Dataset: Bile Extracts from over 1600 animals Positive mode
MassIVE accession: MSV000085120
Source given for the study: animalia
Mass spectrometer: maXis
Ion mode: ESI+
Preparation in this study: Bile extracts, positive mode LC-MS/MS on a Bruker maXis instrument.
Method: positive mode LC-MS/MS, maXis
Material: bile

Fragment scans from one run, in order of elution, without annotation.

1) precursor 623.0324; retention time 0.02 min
623.0316:96 602.0211:4 559.0152:4 558.0135:35 541.0109:12 540.0060:100 478.9783:5 477.9886:38 475.9915:22 457.9865:6 455.9851:18 415.9735:14 413.9755:16 395.9641:5 393.9716:19 373.9576:5 353.9524:5 352.9466:4 351.9598:12 331.9534:12 329.9586:5 311.9476:4 290.9276:4 289.9444:6 287.9469:6 269.9382:5 247.9319:4 245.9394:4

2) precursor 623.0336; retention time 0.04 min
623.0299:88 559.0227:4 558.0193:34 541.0125:14 540.0059:100 478.9833:5 477.9887:36 475.9942:22 457.9854:7 455.9867:20 415.9727:14 413.9778:18 395.9643:4 393.9717:25 373.9669:5 354.9443:4 353.9578:7 351.9586:8 349.9636:4 333.9444:4 331.9524:9 329.9646:4 311.9472:5 290.9291:4 289.9464:8 287.9482:5 269.9366:4 125.9963:4

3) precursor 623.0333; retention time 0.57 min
623.0329:92 559.0228:4 558.0173:33 541.0122:13 540.0073:100 478.9816:6 477.9907:46 475.9954:27 457.9842:6 455.9809:18 415.9735:15 413.9782:14 395.9633:6 393.9688:24 373.9612:6 353.9533:6 352.9387:4 351.9598:10 349.9594:4 333.9471:4 331.9505:12 329.9613:4 289.9470:9 287.9460:6 269.9365:5 245.9399:4 204.9769:4 125.9964:5

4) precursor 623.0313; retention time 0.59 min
623.0336:100 559.0212:4 558.0176:29 541.0130:12 540.0045:96 478.9791:6 477.9878:43 475.9912:20 457.9854:7 455.9854:21 415.9746:16 413.9783:13 411.9761:3 395.9733:4 393.9704:21 391.9742:5 353.9532:7 352.9464:4 351.9615:10 333.9479:4 331.9525:14 329.9523:3 291.9422:4 290.9291:4 289.9419:10 287.9535:4 269.9410:4 125.9940:3

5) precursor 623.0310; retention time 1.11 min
623.0324:100 559.0171:4 558.0153:35 541.0095:11 540.0063:98 539.8867:4 478.9918:4 477.9882:34 475.9922:22 457.9852:8 455.9882:20 415.9735:13 413.9797:12 395.9671:4 393.9685:18 353.9527:5 352.9460:3 351.9591:6 331.9561:12 329.9610:5 291.9417:5 290.9246:3 289.9464:8 287.9478:4 245.9400:4 204.9756:4 125.9958:5

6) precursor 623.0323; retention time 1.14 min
623.0325:94 558.0142:33 541.0116:15 540.0055:100 478.9762:5 477.9889:44 477.8854:4 475.9932:24 457.9835:8 455.9886:24 415.9751:15 413.9806:18 411.9839:4 395.9637:6 393.9732:27 391.9719:4 353.9524:5 351.9574:9 349.9644:5 333.9492:5 331.9521:11 329.9612:5 291.9376:5 290.9295:5 289.9445:8 287.9474:6 274.9354:4 204.9766:4

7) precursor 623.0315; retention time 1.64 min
623.0319:100 559.0188:4 558.0184:33 541.0120:12 540.0038:94 478.9860:4 477.9916:39 475.9902:21 457.9832:5 455.9893:20 415.9717:10 413.9761:14 411.9856:4 395.9631:4 393.9728:22 373.9626:4 353.9579:4 351.9594:7 333.9458:4 331.9536:10 329.9516:5 290.9260:5 289.9441:7 287.9454:4 269.9354:4 247.9335:4 245.9377:4 125.9948:3

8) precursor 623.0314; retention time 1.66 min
623.0326:100 559.0200:4 558.0146:33 541.0067:14 540.0073:100 478.9881:5 477.9894:43 475.9917:24 457.9816:9 455.9893:22 415.9706:16 413.9755:13 395.9655:4 393.9662:23 373.9634:6 353.9556:5 352.9435:3 351.9612:9 349.9662:4 333.9433:5 331.9526:14 329.9608:4 292.9236:4 291.9379:4 290.9283:4 289.9440:8 287.9530:4 269.9389:4

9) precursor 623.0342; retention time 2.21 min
623.0325:92 559.0184:4 558.0181:33 541.0094:13 540.0055:100 478.9833:5 477.9879:40 475.9955:21 457.9822:6 455.9884:20 415.9708:14 413.9790:13 395.9664:6 393.9683:24 373.9616:4 353.9568:5 352.9513:4 351.9611:11 333.9492:5 331.9516:10 329.9584:4 309.9480:4 291.9415:4 290.9271:4 289.9443:7 287.9460:6 274.9387:5 269.9385:4

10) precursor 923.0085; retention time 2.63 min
923.0107:9 643.9761:4 571.2115:2 303.0729:4 302.0730:11 301.1327:3 301.0732:100 300.9735:4 226.0280:3 146.0807:3

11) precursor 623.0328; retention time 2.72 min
623.0327:98 559.0182:6 558.0170:40 541.0095:15 540.0060:100 477.9885:42 475.9944:25 457.9892:6 455.9875:20 415.9702:15 413.9775:17 395.9662:5 393.9697:23 373.9672:7 371.9661:4 353.9492:5 351.9586:10 331.9537:11 329.9576:5 311.9479:5 309.9537:4 291.9406:5 290.9297:5 289.9421:6 287.9468:5 269.9379:5 245.9358:5 125.9976:7

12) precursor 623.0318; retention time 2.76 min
623.0320:98 602.0231:4 559.0275:4 558.0148:31 541.0081:16 540.0069:100 478.9875:6 477.9904:42 475.9930:24 457.9874:6 455.9861:22 415.9737:14 413.9775:14 395.9681:5 393.9691:22 391.9735:5 373.9669:6 371.9621:3 353.9565:5 351.9603:10 333.9512:4 331.9543:12 329.9581:5 291.9362:5 290.9298:5 289.9431:10 287.9475:5 269.9408:4

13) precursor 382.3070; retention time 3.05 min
364.2896:12 331.2023:6 296.2325:17 269.1769:6 253.2251:16 239.2105:7 223.0742:7 217.2019:9 215.1751:10 200.1204:5 200.0525:6 199.1797:11 198.0979:6 186.1535:9 184.1327:26 184.0895:7 183.1542:9 169.1468:11 168.1418:100 167.1175:5 166.1283:19 138.1324:7 114.1001:7 98.0769:8 97.0742:13 97.0505:6

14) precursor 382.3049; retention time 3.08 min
382.3058:75 379.7986:5 364.2903:7 352.1170:5 331.2190:11 296.2349:5 272.2207:6 269.2147:5 268.9319:6 253.2240:9 223.0728:6 215.1718:13 210.1325:5 199.1788:15 187.0285:5 186.1496:6 185.1383:18 184.1364:100 184.1034:7 170.1624:14 168.1400:87 167.1334:5 166.1272:20 138.1080:5 124.0818:6 113.0602:16 112.1188:6 97.0714:11

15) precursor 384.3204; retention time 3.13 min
384.3220:100 382.3067:35 376.2637:6 364.2913:8 332.2219:6 269.2230:14 260.1239:5 255.2431:17 215.1802:26 201.1982:22 198.1457:5 192.1476:5 186.1477:7 185.1336:7 184.1379:91 170.1579:54 169.1327:8 168.1441:32 166.1211:18 164.1073:5 149.0094:5 140.1103:14 131.0118:6 113.0631:23 101.0537:5 97.0696:21

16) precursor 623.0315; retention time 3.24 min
623.0308:95 559.0213:5 558.0162:38 541.0088:13 540.0043:100 478.9887:5 477.9877:44 475.9931:22 457.9823:8 455.9869:17 415.9730:17 413.9774:19 395.9669:5 393.9722:24 373.9677:6 353.9526:6 351.9594:8 333.9503:5 331.9529:15 329.9631:4 311.9514:5 290.9271:6 289.9437:6 274.9356:4 269.9371:6 267.9430:5 204.9765:6 125.9960:6

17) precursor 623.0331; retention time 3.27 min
623.0331:99 559.0211:4 558.0166:37 541.0071:13 540.0063:100 478.9857:6 477.9889:42 475.9926:29 457.9873:7 455.9879:23 415.9709:13 413.9759:14 395.9671:6 393.9698:26 391.9705:5 373.9649:5 371.9657:4 353.9528:6 352.9456:5 351.9601:11 349.9645:5 333.9479:5 331.9529:14 329.9587:5 289.9423:9 287.9456:6 269.9412:5 125.9975:6

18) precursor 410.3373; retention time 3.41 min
410.3344:100 408.3188:18 408.2787:8 337.1978:8 297.2549:9 297.2029:6 253.2183:11 253.1876:8 243.2047:8 241.1877:9 239.2178:6 226.1351:12 213.1715:11 212.1663:65 211.1496:6 210.1549:11 199.1816:22 196.1748:6 194.1574:19 178.1267:6 170.1510:11 169.1430:7 168.1435:93 168.0922:6 145.1116:5 126.0905:6 97.0680:16 95.0922:6

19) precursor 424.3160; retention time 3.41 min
424.3119:100 327.2649:4 321.0342:6 313.2460:4 311.2306:13 289.0309:5 258.1934:6 257.1827:7 253.2247:8 245.0592:4 233.0649:5 228.1605:16 227.1449:7 227.1179:4 226.1464:59 208.1304:10 199.1836:14 180.1470:7 170.1554:5 169.1455:10 168.1413:95 140.0691:8 138.0966:6 137.0634:21 127.0733:7 126.0902:5 121.0390:4 97.0731:10

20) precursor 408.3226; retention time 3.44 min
408.3228:100 339.2405:5 296.2449:5 266.1985:5 262.2518:6 253.2349:10 252.2472:5 243.2089:8 241.1982:17 213.1709:7 212.1674:37 211.1493:20 210.1513:77 205.0428:5 199.1793:19 199.1484:6 194.1549:9 168.1399:58 159.0768:7 157.0876:5 152.1157:8 140.0849:8 139.0805:9 123.0826:5 111.0871:20 98.0688:5 97.0686:16 95.0983:6

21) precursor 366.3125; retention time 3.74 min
366.3176:43 334.0873:5 333.1348:5 255.2458:6 253.2298:9 253.2056:6 251.0864:5 217.0884:5 201.2045:4 199.1831:8 183.1205:4 170.1540:5 169.1460:9 168.1411:100 164.9334:4 150.0049:4 126.0936:4 97.0706:23

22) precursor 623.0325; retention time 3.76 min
623.0342:89 559.0190:5 558.0175:31 541.0088:11 540.0062:100 478.9844:5 477.9876:40 475.9947:27 457.9862:7 455.9873:21 415.9726:14 413.9785:16 411.9811:4 395.9655:6 393.9717:25 351.9608:8 333.9507:5 331.9532:11 329.9594:5 309.9546:4 291.9443:4 290.9283:4 289.9473:8 287.9500:5 274.9302:5 269.9380:5 245.9421:4 125.9967:6

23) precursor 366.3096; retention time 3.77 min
366.3089:50 364.2526:2 349.2110:2 347.2570:1 294.2027:1 276.1494:2 270.2709:2 253.2330:7 253.2002:2 252.2313:2 200.1855:2 199.1823:13 199.1533:4 175.1174:2 171.1359:2 170.1506:4 169.1456:11 168.1411:100 133.1049:2 126.0959:4 115.0607:2 114.0975:2 113.0152:2 105.0785:2 97.0706:12

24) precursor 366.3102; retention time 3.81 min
366.3091:26 255.2437:1 255.2117:2 253.2293:5 201.1934:4 200.1805:2 199.1829:18 199.1333:3 194.0899:2 183.1164:2 182.1582:3 181.0925:2 171.1615:2 171.1459:1 170.1569:20 169.1442:11 168.1410:100 167.0308:1 166.9518:1 157.1712:2 145.1064:2 126.0943:3 116.1101:1 111.0887:2 99.0851:2 98.1067:2 98.0722:2 97.0692:14

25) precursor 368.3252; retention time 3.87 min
368.3215:41 366.3320:5 366.2858:8 283.1868:5 256.2429:5 255.2540:10 249.0931:7 210.1217:5 209.1275:6 201.2012:16 201.1645:7 199.1718:11 199.1261:5 186.1554:6 171.1506:7 170.1567:100 169.1354:5 168.1410:80 145.0826:6 128.1131:10 126.0928:9 120.0922:5 114.0825:5 107.0889:10 99.0841:6 98.1057:5 98.0673:9 97.0731:31

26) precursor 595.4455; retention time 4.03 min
595.4475:100 398.3141:3 397.3132:1 379.3025:3 295.2007:1 271.1989:1 265.1471:2 255.2139:1 253.1867:4 227.1713:1 223.1547:1 213.1695:2 199.1549:2 175.1481:1 173.1314:2 171.1203:2 164.1296:6 163.1263:48 161.1087:2 159.1235:2 147.1248:2 145.1025:2 135.1225:1 133.1031:1 121.1050:2 109.1036:1 107.0868:1 106.0661:3

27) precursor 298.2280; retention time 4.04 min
271.2216:7 239.1808:7 238.1690:6 225.1678:8 200.1507:8 197.1367:6 197.0487:7 173.1371:7 164.1319:11 163.1638:7 163.1266:100 162.1154:6 161.1405:10 161.1131:36 160.0595:6 159.1216:11 147.1184:9 145.1105:8 144.0914:7 135.1186:7 135.0820:8 133.1020:7 132.0857:18 131.0946:7 120.0892:11 107.0952:6 105.0782:10 95.0886:7

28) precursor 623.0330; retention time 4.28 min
623.0317:89 559.0199:5 558.0149:29 541.0068:12 540.0056:100 478.9885:5 477.9869:36 475.9948:27 457.9825:8 455.9872:21 416.9607:4 415.9780:12 413.9770:19 395.9671:5 393.9698:21 373.9581:5 371.9766:4 353.9531:5 351.9565:11 333.9537:5 331.9510:13 329.9570:5 291.9424:5 290.9320:4 289.9425:6 287.9475:5 269.9377:4 125.9966:6

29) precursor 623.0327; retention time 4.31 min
623.0345:92 559.0229:5 558.0187:35 541.0115:12 540.0065:100 478.9887:6 477.9911:41 475.9953:25 457.9833:6 455.9870:19 415.9691:14 413.9779:13 411.9843:5 395.9647:4 393.9704:24 373.9644:4 353.9589:5 352.9453:5 351.9615:8 333.9483:5 331.9491:10 292.9214:4 291.9413:4 290.9264:5 289.9452:8 269.9377:4 247.9300:4 125.9967:5

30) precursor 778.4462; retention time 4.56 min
485.2868:1 484.2812:2 483.2764:8 465.2665:2 440.3435:6 439.3406:18 423.3393:1 422.3315:5 421.3307:18 405.3270:4 404.3229:27 403.3192:93 403.2201:3 387.3126:4 386.3139:28 385.3081:100 368.3011:7 367.3002:24 349.2882:2 253.1981:1 247.2025:1 129.0948:2

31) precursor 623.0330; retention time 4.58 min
623.0324:99 558.0172:36 541.0084:13 540.0052:100 478.9918:4 477.9900:42 475.9949:25 457.9837:7 455.9873:20 415.9709:16 413.9778:15 411.9846:3 395.9635:5 393.9702:22 391.9777:4 373.9645:5 353.9531:4 351.9590:9 333.9497:4 331.9541:14 329.9589:5 291.9404:5 290.9281:5 289.9410:8 287.9489:4 274.9320:3 269.9378:6 125.9974:4

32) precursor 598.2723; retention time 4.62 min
596.2863:4 593.2662:6 578.2372:4 577.2546:14 576.2618:31 575.2560:100 574.2812:10 574.1911:3 574.1511:3 573.2772:41 573.1063:4 564.2787:5 559.2382:6 558.2574:24 557.2458:75 556.2512:4 555.2400:5 545.2451:7 545.2163:7 539.2194:5 521.2292:6 510.2543:3 503.2117:3 477.2752:3 462.3256:3 461.3223:4 199.1626:3 131.0898:4

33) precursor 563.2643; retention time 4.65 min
563.2589:60 561.2412:7 548.2948:6 509.2591:6 473.3393:5 469.3253:4 469.2604:4 464.2310:4 452.2070:4 451.3309:5 447.2735:5 444.3174:10 443.3196:18 433.3118:11 429.3514:4 427.3128:4 369.2966:4 287.2109:4 281.1412:5 272.1545:4 255.2056:12 231.1776:4 183.9656:4 161.1327:4 160.9576:8 159.1196:13 152.1262:4 142.9429:100

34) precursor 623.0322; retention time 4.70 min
623.0319:97 559.0225:4 558.0163:31 541.0086:13 540.0055:100 539.8816:4 478.9851:5 477.9888:40 475.9929:23 457.9843:7 455.9880:19 415.9708:12 413.9758:15 395.9697:4 393.9706:23 373.9630:4 353.9566:5 351.9596:7 333.9512:4 331.9529:11 329.9577:4 291.9404:5 290.9261:4 289.9453:7 287.9467:4 269.9374:4 125.9969:4

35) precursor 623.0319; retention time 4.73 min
623.0330:97 559.0209:5 558.0179:32 541.0076:12 540.0060:100 478.9875:5 477.9899:39 475.9940:20 457.9847:6 455.9875:21 415.9723:13 413.9766:14 395.9689:4 393.9698:21 353.9556:4 351.9597:7 333.9518:4 331.9525:11 329.9609:4 309.9508:3 291.9357:5 290.9296:4 289.9446:7 287.9477:4 269.9401:4

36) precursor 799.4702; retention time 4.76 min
499.2959:2 498.2967:7 497.2911:21 479.2826:3 436.3493:1 435.3446:4 419.3439:5 418.3377:30 417.3344:100 400.3289:6 399.3244:18 381.3164:1

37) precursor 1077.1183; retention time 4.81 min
1066.6289:7 1065.6254:9 1009.6732:8 1008.6535:18 1007.6553:37 987.6816:8 986.6627:16 985.6655:32 967.6530:10 927.7043:8 905.7060:9 556.2867:9 555.2924:26 550.3407:9 515.3105:7 499.2865:7 498.2947:19 497.2918:65 479.2800:6 476.3408:13 475.3408:40 470.3855:11 453.3623:7 435.3444:11 418.3374:31 417.3358:100 417.2491:6 399.3207:14

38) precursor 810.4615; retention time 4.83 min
556.2994:7 555.2919:14 522.2960:2 499.2954:2 498.2758:8 497.2913:29 479.2716:3 477.3505:7 477.3221:5 476.3403:28 475.3368:97 475.2743:12 475.1909:2 471.3748:2 470.3763:4 458.3280:2 457.3352:6 439.3261:3 436.3383:2 435.3554:5 419.3478:6 418.3344:29 417.3328:100 417.2205:3 400.3234:6 399.3243:28 381.3048:3 273.2202:2

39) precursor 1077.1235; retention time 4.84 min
1065.6385:8 1009.6675:8 1008.6467:15 1007.6458:24 986.6710:15 985.6532:20 967.6380:9 927.6535:8 905.7185:8 905.6808:8 556.2932:12 555.3022:30 550.3397:15 499.2936:7 498.2982:28 497.2938:69 497.2084:12 476.3458:22 475.3397:44 470.3795:9 457.3264:13 453.3589:9 435.3444:13 429.3381:7 419.3279:11 418.3385:49 417.3307:100 399.3240:22

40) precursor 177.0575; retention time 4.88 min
167.0795:1 167.0362:4 150.0327:10 149.0273:100 148.9816:4 122.0387:7 122.0181:1 121.0345:33 120.9885:1 111.0436:2

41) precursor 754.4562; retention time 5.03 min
469.2836:10 468.2828:27 467.2819:100 451.2790:2 450.2754:6 449.2707:27 445.2940:2 427.3074:4 405.3514:2 388.3286:10 387.3226:27 371.3243:6 370.3169:23 369.3145:84 355.1953:3 352.3043:10 351.3027:37 341.1872:2 271.2030:6 257.2298:6 256.2696:3 256.2425:3 255.2110:2 253.1984:4 243.2114:5 233.1940:2 149.1395:4 147.1196:4

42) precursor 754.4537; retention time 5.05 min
475.3384:6 469.2789:11 469.1716:3 468.2820:29 467.2793:94 451.2491:4 450.2661:8 449.2733:32 445.3242:4 427.3109:9 417.3304:7 411.2897:4 400.3143:3 388.3323:6 387.3264:41 379.2918:3 370.3170:23 369.3148:100 355.1950:4 352.3011:9 351.3003:44 271.2102:6 257.2278:6 256.2657:4 255.2107:3 253.2002:6 243.2124:3 149.1336:5

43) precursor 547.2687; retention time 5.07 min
493.2979:5 489.3459:4 469.3254:4 432.3450:4 427.3127:8 414.3409:10 413.3333:16 411.3324:4 399.3295:4 395.3299:6 377.3152:4 377.2789:4 351.3016:4 271.2148:4 271.1902:4 253.1974:7 229.1975:4 227.1817:5 213.1677:6 185.1293:4 161.1354:4 147.1233:8 144.9381:6 142.9426:100 142.8892:4 133.1087:5 121.1054:4 107.0815:4

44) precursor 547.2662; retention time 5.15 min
545.2567:1 492.1102:1 445.3310:2 435.2158:1 428.3183:4 427.3153:8 420.2149:1 272.2085:2 265.1945:1 254.2289:1 253.1915:2 215.1491:1 213.1744:1 209.1009:2 203.1812:1 197.1216:1 175.1204:1 169.1160:2 160.9541:2 159.1229:2 149.1320:2 145.1048:1 144.9388:7 143.9433:1 142.9427:100 142.8935:1 141.0630:1 111.1279:1

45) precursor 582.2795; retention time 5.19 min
579.4135:2 579.2641:3 578.2706:3 577.2653:13 561.2469:10 560.2642:29 560.1699:4 559.2613:100 559.1092:3 557.2587:3 543.2591:3 542.2496:8 541.2473:23 523.2592:3 505.2336:4 504.3712:5 503.3675:15 501.3710:3 486.3575:5 485.3699:6 485.3461:7 479.2987:2 468.3499:2 467.3473:2 443.2802:2 427.3224:3 351.3015:3 147.1269:3

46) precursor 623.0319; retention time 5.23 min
623.0318:83 559.2585:5 559.0199:6 558.0172:32 541.0067:11 540.0068:100 494.0048:4 478.9758:6 477.9876:42 475.9939:23 457.9823:7 455.9841:17 415.9731:13 413.9735:14 395.9653:5 393.9684:25 373.9693:5 353.9573:4 352.9402:4 351.9567:6 333.9461:5 331.9512:13 329.9555:5 289.9455:10 288.9366:4 287.9494:4 248.9820:4 245.9405:4

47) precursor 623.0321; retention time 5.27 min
623.0331:100 558.0156:34 541.0092:14 540.0063:99 478.9886:4 477.9876:40 475.9929:27 457.9777:5 455.9876:21 415.9716:15 413.9782:16 411.9830:4 395.9674:4 393.9708:23 391.9738:4 373.9612:4 353.9572:5 352.9445:5 351.9558:10 349.9635:3 331.9523:12 329.9558:4 291.9409:4 290.9307:4 289.9441:7 287.9453:4 269.9376:4 125.9972:4

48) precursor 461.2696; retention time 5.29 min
461.2652:61 427.3218:57 381.3151:84 364.3111:25 363.3035:100 253.1959:37 252.1894:51 251.1785:20 239.1796:21 237.1644:18 227.1782:26 225.1644:42 213.1675:33 211.1482:42 199.1485:37 197.1331:30 195.1200:20 185.1342:37 173.1394:21 171.1198:30 159.1193:27 157.1027:44 145.1044:53 143.0883:36 131.0905:46 119.0886:20 109.1070:27 105.0746:47

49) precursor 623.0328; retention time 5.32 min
623.0315:91 559.0195:4 558.0172:37 541.0112:12 540.0060:100 478.9868:4 477.9900:41 475.9933:22 457.9828:5 455.9883:20 415.9736:15 413.9771:15 395.9648:4 393.9702:22 373.9586:4 353.9557:6 351.9619:9 333.9520:4 331.9530:10 329.9599:4 291.9398:4 290.9264:4 289.9443:7 287.9495:3 269.9358:5 125.9979:4

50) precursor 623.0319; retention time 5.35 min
623.0318:96 559.0212:5 558.0167:34 541.0106:12 540.0050:100 478.9867:5 477.9897:39 475.9925:24 457.9814:8 455.9874:20 416.9626:4 415.9698:11 413.9774:15 411.9806:3 395.9633:3 393.9704:20 373.9623:5 353.9559:5 351.9580:9 333.9491:4 331.9531:12 329.9586:4 291.9400:4 290.9291:5 289.9439:8 287.9505:5 269.9395:4 125.9962:4

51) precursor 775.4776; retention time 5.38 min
484.3007:2 483.2975:10 482.2997:31 481.2967:100 479.2861:1 465.2877:3 464.2895:11 463.2870:30 459.3462:1 403.3496:2 402.3473:6 401.3401:20 384.3373:2 383.3320:4 369.2079:1 355.1948:3 147.1186:1
